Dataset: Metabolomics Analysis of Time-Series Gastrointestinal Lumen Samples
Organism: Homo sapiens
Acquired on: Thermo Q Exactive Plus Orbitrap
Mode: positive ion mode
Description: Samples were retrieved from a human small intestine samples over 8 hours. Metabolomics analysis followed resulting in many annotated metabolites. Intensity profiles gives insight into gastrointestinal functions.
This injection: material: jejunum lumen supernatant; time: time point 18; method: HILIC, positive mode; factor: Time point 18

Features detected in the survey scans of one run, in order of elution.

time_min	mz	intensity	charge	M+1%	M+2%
8.40	310.1406	4.8e5	-	-	-
8.40	214.0360	4.4e5	-	-	-
8.40	332.1228	3.0e5	-	-	-
8.40	365.1064	1.9e5	-	-	-
8.41	144.9826	7.3e5	-	-	-
8.41	276.1564	2.8e5	-	-	-
8.41	307.1008	2.7e5	-	-	-
8.42	247.1297	6.9e5	-	-	-
8.42	269.1136	5.5e5	-	-	-
8.42	291.0958	3.5e5	-	-	-
8.42	369.1753	2.2e5	-	-	-
8.45	349.1116	1.5e6	1	18	-
8.45	333.1778	9.1e5	1	14	-
8.45	355.1599	5.0e5	1	19	-
8.45	72.0810	1.5e6	-	-	-
8.46	161.0925	8.9e5	-	-	-
8.46	183.0747	3.3e5	-	-	-
8.47	214.0305	5.2e5	1	14	-
8.47	90.9769	1.9e5	-	-	-
8.47	273.1090	1.9e5	-	-	-
8.48	142.0043	2.2e5	-	-	-
8.48	214.1023	1.0e6	-	-	-
8.48	205.1187	2.8e5	-	-	-
8.50	120.0035	6.3e5	-	-	-
8.50	117.1389	6.0e5	-	-	-
8.50	306.1669	3.0e5	-	-	-
8.50	374.1457	1.9e5	-	-	-
8.50	88.0759	2.5e6	-	-	-
8.50	118.0654	2.3e6	-	-	-
8.50	115.1233	1.2e6	-	-	-
8.50	144.9826	7.6e5	-	-	-
8.51	76.0395	9.8e5	-	-	-
8.51	120.0035	8.5e5	-	-	-
8.51	337.1115	7.3e5	1	16	-
8.51	202.0693	3.8e5	-	-	-
8.52	122.0967	8.4e5	-	-	-
8.52	571.3103	2.7e5	1	29	-
8.52	387.1522	1.8e5	-	-	-
8.53	77.0388	1.5e6	-	-	-
8.53	311.1335	3.7e5	-	-	-
8.54	102.1280	2.0e6	-	-	-
8.55	384.1509	3.6e5	1	10	-
8.55	289.1515	2.9e5	-	-	-
8.55	314.0855	2.4e5	-	-	-
8.55	268.1275	2.3e5	-	-	-
8.55	274.0930	2.2e5	-	-	-
8.55	366.1404	2.1e5	-	-	-
8.55	429.2088	1.8e5	-	-	-
8.56	118.0654	2.4e6	-	-	-
8.56	365.1064	1.3e6	1	13	-
8.56	246.1456	3.7e5	-	-	-
8.56	360.1512	2.1e5	-	-	-
8.57	147.0768	9.2e5	-	-	-
8.58	233.1131	8.8e5	1	10	-
8.58	405.1992	3.6e5	-	-	-
8.58	169.0586	2.5e5	-	-	-
8.59	263.0745	1.3e6	1	10	-
8.59	367.7001	2.2e5	-	-	-
8.59	255.0957	1.9e5	-	-	-
8.60	318.1669	1.9e5	-	-	-
8.60	267.0961	5.1e5	-	-	-
8.60	289.0778	2.1e5	-	-	-
8.60	408.1490	1.7e5	-	-	-
8.61	214.1444	3.9e5	-	-	-
8.61	404.2151	2.0e5	-	-	-
8.63	306.1668	3.1e5	-	-	-
8.63	115.1233	1.0e6	-	-	-
8.63	114.0917	9.3e5	-	-	-
8.63	214.0746	4.3e5	-	-	-
8.63	560.2943	3.0e5	-	-	-
8.63	90.9769	2.3e5	-	-	-
8.64	214.0309	6.0e5	-	-	-
8.65	349.1115	2.1e5	-	-	-
8.66	419.1283	2.0e5	-	-	-
8.67	102.1280	2.1e6	-	-	-
8.67	72.0810	1.7e6	-	-	-
8.67	341.1830	3.9e5	-	-	-
8.67	210.0181	1.9e5	-	-	-
8.67	388.1824	1.5e6	1	13	-
8.67	360.1510	7.1e5	1	13	-
8.67	188.0358	5.1e5	-	-	-
8.67	381.0803	3.2e5	-	-	-
8.67	343.1247	1.9e5	-	-	-
8.68	166.0537	1.6e6	1	7	-
8.68	173.0925	3.2e5	-	-	-
8.68	375.1885	2.5e5	-	-	-
8.68	174.1040	2.3e5	-	-	-
8.69	152.1080	1.2e6	-	-	-
8.69	247.0585	4.0e5	-	-	-
8.69	348.0806	2.1e5	-	-	-
8.70	221.0193	3.4e5	-	-	-
8.70	214.0712	3.1e5	-	-	-
8.70	408.6450	2.7e5	-	-	-
8.71	135.0815	2.4e6	-	-	-
8.71	259.1086	6.0e5	-	-	-
8.71	537.6980	2.9e5	-	-	-
8.71	501.2332	2.4e5	-	-	-
8.71	198.1245	2.0e5	-	-	-
8.71	104.1072	2.4e6	1	8	-
8.71	64.5262	2.3e6	-	-	-
